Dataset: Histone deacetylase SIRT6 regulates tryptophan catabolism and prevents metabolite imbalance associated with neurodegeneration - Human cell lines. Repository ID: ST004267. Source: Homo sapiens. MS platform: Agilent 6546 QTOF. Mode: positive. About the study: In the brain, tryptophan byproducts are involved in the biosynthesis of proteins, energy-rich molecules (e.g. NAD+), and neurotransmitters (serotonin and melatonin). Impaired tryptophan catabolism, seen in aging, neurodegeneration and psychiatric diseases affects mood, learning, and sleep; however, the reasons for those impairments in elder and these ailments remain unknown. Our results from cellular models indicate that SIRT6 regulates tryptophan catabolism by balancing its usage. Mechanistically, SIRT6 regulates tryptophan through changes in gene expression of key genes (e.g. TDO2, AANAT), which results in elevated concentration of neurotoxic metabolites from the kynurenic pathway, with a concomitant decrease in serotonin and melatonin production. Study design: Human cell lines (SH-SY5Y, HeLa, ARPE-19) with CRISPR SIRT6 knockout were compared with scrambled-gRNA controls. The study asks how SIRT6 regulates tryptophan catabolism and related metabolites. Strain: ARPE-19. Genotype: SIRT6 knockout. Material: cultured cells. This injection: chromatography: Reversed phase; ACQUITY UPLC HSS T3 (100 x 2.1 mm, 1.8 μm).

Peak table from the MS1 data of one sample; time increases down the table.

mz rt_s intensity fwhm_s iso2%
199.057 380 6.6e4 6 -
159.065 380 5.8e4 6 -
287.585 382 1.1e5 5 -
113.060 382 4.3e4 6 -
574.163 382 2.4e4 5 -
91.504 382 1.9e4 153 -
140.068 383 1.4e5 35 -
447.988 383 7.6e4 5 -
448.239 383 7.0e4 5 -
158.003 383 6.9e4 162 -
405.569 383 5.4e4 20 -
596.982 383 4.2e4 5 -
178.133 383 1.9e4 6 -
566.888 384 9.7e4 5 -
638.805 384 9.4e4 5 -
567.088 384 8.5e4 5 -
708.358 384 7.6e4 5 -
638.555 384 6.5e4 5 -
566.687 384 6.3e4 5 -
708.107 384 5.0e4 5 -
511.246 384 5.0e4 5 -
585.286 384 4.6e4 8 -
267.144 384 4.5e4 5 -
511.045 384 4.3e4 5 -
567.289 384 3.7e4 5 -
511.447 384 3.7e4 5 -
639.307 384 3.6e4 5 -
567.489 384 2.1e4 5 -
851.070 384 1.6e4 6 -
267.133 385 1.1e5 6 -
590.509 385 5.7e4 5 -
590.309 385 4.6e4 5 -
590.710 385 4.2e4 5 -
602.336 385 4.0e4 24 -
244.154 385 3.2e4 6 -
737.886 385 3.1e4 5 -
590.910 385 3.1e4 5 -
986.310 385 2.6e4 6 -
264.094 385 2.4e4 5 -
215.089 385 2.3e4 4 -
